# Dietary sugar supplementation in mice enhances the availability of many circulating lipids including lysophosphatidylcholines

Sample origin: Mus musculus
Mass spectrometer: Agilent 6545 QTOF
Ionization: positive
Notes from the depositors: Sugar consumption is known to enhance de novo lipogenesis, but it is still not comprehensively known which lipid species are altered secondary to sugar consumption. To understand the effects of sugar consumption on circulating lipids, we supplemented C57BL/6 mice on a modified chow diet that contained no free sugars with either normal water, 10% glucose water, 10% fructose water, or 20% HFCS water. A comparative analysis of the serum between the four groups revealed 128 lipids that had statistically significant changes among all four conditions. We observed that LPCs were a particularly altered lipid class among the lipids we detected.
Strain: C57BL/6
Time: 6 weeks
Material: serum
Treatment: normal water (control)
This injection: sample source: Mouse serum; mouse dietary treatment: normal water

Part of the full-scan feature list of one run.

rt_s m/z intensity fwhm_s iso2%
1116 729.6 5.8e2 6 -
1117 685.6 5.4e2 6 -
1118 660.5 3.8e2 14 -
1118 374.4 3.3e2 5 -
1120 159.0 4.1e2 15 -
1120 537.5 5.4e2 7 -
1120 990.7 3.6e2 3 -
1120 628.5 2.8e2 4 -
1121 563.5 4.0e2 4 -
1122 559.5 3.1e2 3 -
1122 429.4 7.0e2 12 -
1122 264.9 5.2e2 13 -
1122 288.9 3.2e2 7 -
1124 581.4 3.2e2 4 -
1125 730.6 1.7e3 7 -
1125 580.4 7.4e2 5 -
1125 774.5 5.1e2 7 -
1125 660.5 4.2e2 7 -
1126 784.6 5.9e2 5 -
1126 537.5 3.8e2 2 -
1127 804.6 3.6e2 4 -
1127 639.5 4.2e2 4 -
1128 756.6 6.6e2 7 -
1129 743.4 5.1e2 6 -
1130 520.5 3.5e2 5 -
1130 1363.9 1.4e3 6 -
1130 607.4 7.4e2 5 -
1130 754.5 5.7e2 8 -
1131 792.6 1.7e3 6 -
1131 1325.9 7.0e2 5 -
1131 770.4 5.6e2 7 -
1131 944.7 5.3e2 5 -
1131 814.6 3.7e2 17 -
1131 883.4 3.6e2 3 -
1131 821.4 3.5e2 4 -
1132 768.6 8.9e2 6 -
1133 532.5 3.8e2 4 -
1136 665.5 1.1e3 5 -
1136 660.6 6.5e2 6 -
1137 560.4 4.6e2 5 -
